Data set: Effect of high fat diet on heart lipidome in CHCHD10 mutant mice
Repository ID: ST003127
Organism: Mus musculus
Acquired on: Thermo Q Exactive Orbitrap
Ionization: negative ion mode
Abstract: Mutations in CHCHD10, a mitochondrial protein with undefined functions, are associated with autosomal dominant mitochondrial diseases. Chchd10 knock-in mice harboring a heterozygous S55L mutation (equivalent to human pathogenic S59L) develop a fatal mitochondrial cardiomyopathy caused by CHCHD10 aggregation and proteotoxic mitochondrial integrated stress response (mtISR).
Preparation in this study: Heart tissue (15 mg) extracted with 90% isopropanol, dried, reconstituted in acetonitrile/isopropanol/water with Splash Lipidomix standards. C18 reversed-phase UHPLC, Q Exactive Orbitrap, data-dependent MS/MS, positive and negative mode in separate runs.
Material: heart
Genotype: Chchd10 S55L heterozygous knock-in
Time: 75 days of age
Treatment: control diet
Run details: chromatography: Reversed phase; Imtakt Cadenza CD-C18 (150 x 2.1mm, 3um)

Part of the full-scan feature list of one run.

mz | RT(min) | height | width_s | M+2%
999.4737 | 20.14 | 7.1e4 | 13 | -
870.4979 | 20.14 | 5.5e4 | 14 | -
857.5655 | 20.14 | 5.2e4 | 10 | -
607.5433 | 20.14 | 5.1e4 | 21 | -
234.0761 | 20.14 | 4.6e4 | 8 | -
908.6377 | 20.16 | 4.0e5 | 10 | -
1162.7400 | 20.16 | 2.7e5 | 26 | -
820.5483 | 20.16 | 2.6e5 | 10 | -
931.4909 | 20.16 | 2.3e5 | 12 | 36
892.4841 | 20.16 | 1.5e5 | 13 | -
1525.1353 | 20.16 | 1.3e5 | 13 | -
976.6970 | 20.16 | 1.0e5 | 9 | -
688.5287 | 20.16 | 1.0e5 | 9 | -
1562.1147 | 20.16 | 8.7e4 | 9 | -
1518.1387 | 20.16 | 8.3e4 | 8 | -
880.5301 | 20.18 | 6.0e5 | 15 | -
764.5596 | 20.18 | 5.2e5 | 8 | -
714.5460 | 20.18 | 4.5e5 | 9 | -
896.5058 | 20.18 | 1.1e5 | 15 | -
1543.2208 | 20.18 | 1.1e5 | 16 | 62
1166.9904 | 20.18 | 1.0e5 | 27 | -
844.4798 | 20.18 | 9.1e4 | 12 | -
726.5814 | 20.18 | 5.4e4 | 25 | -
1003.4687 | 20.18 | 5.4e4 | 10 | -
897.5161 | 20.20 | 1.4e5 | 16 | -
820.6133 | 20.22 | 2.0e5 | 7 | -
1152.7640 | 20.22 | 1.5e5 | 10 | 27
1546.1832 | 20.22 | 1.1e5 | 12 | 57
1584.1888 | 20.22 | 8.3e4 | 13 | -
1586.9514 | 20.24 | 4.3e5 | 12 | 44
952.6277 | 20.24 | 1.8e5 | 8 | -
1369.8577 | 20.24 | 1.8e5 | 10 | 37
1500.1890 | 20.24 | 7.6e4 | 5 | -
874.6086 | 20.24 | 6.2e4 | 6 | -
943.6718 | 20.24 | 4.7e4 | 8 | -
914.6107 | 20.26 | 3.1e5 | 10 | 26
863.6140 | 20.26 | 2.7e5 | 9 | -
698.5513 | 20.26 | 7.4e4 | 8 | -
876.6107 | 20.26 | 5.5e4 | 7 | -
910.6552 | 20.27 | 4.6e5 | 10 | -
857.6753 | 20.27 | 3.7e5 | 9 | 17
849.6694 | 20.27 | 2.7e5 | 9 | 20
1517.2084 | 20.27 | 1.4e5 | 7 | 54
836.5921 | 20.27 | 1.0e5 | 8 | 63
896.6388 | 20.27 | 8.6e4 | 13 | -
982.6001 | 20.27 | 6.7e4 | 8 | -
866.6287 | 20.27 | 5.5e4 | 8 | -
1002.7111 | 20.27 | 5.5e4 | 8 | -
1021.6102 | 20.27 | 4.8e4 | 7 | -
1209.7336 | 20.29 | 5.6e5 | 11 | -
852.6571 | 20.29 | 4.1e5 | 9 | 18
816.6134 | 20.29 | 3.6e5 | 13 | -
807.6168 | 20.29 | 3.2e5 | 8 | 43
757.6180 | 20.29 | 2.8e5 | 7 | -
868.6088 | 20.29 | 2.4e5 | 11 | 20
869.6824 | 20.29 | 2.1e5 | 9 | 15
953.6227 | 20.29 | 2.0e5 | 12 | -
265.1479 | 20.29 | 1.4e5 | 14 | -
842.6300 | 20.29 | 1.4e5 | 12 | -
632.8859 | 20.29 | 1.3e5 | 13 | -
326.1877 | 20.29 | 1.2e5 | 33 | -
896.5790 | 20.29 | 1.1e5 | 8 | -
636.8792 | 20.29 | 1.0e5 | 12 | -
650.9507 | 20.29 | 1.0e5 | 39 | -
836.6384 | 20.29 | 9.7e4 | 13 | -
624.5327 | 20.29 | 9.5e4 | 12 | -
1277.7204 | 20.29 | 8.8e4 | 9 | -
600.8969 | 20.29 | 8.2e4 | 15 | -
833.5724 | 20.29 | 6.6e4 | 9 | -
649.9539 | 20.29 | 6.5e4 | 7 | -
603.8930 | 20.29 | 6.1e4 | 14 | -
604.8889 | 20.29 | 6.0e4 | 11 | -
979.6910 | 20.29 | 6.0e4 | 6 | -
1367.9805 | 20.29 | 5.8e4 | 43 | -
1225.7061 | 20.29 | 5.5e4 | 11 | -
700.5639 | 20.29 | 5.1e4 | 11 | -
838.5598 | 20.31 | 6.0e5 | 12 | 17
855.5482 | 20.31 | 1.6e5 | 15 | -
633.8856 | 20.31 | 1.5e5 | 12 | -
902.6238 | 20.31 | 1.4e5 | 13 | -
906.5472 | 20.31 | 1.2e5 | 11 | -
601.8954 | 20.31 | 8.0e4 | 16 | -
764.5243 | 20.31 | 7.1e4 | 21 | -
736.5670 | 20.31 | 6.6e4 | 6 | -
772.5312 | 20.31 | 6.3e4 | 12 | -
740.5259 | 20.31 | 6.0e4 | 21 | -
947.6040 | 20.31 | 5.9e4 | 7 | -
962.5664 | 20.31 | 5.1e4 | 12 | -
618.8870 | 20.31 | 5.0e4 | 20 | -
918.5883 | 20.31 | 4.4e4 | 11 | -
231.9316 | 20.33 | 4.1e5 | 56 | -
808.5878 | 20.33 | 2.7e5 | 11 | -
885.5516 | 20.33 | 2.3e5 | 7 | -
635.8822 | 20.33 | 1.2e5 | 14 | -
1551.2260 | 20.33 | 6.5e4 | 8 | 86
232.9314 | 20.33 | 4.6e4 | 15 | -
746.5133 | 20.35 | 1.4e5 | 7 | -
879.5961 | 20.35 | 8.1e4 | 18 | -
899.5827 | 20.35 | 5.4e4 | 26 | -
1467.9753 | 20.35 | 4.6e4 | 21 | -
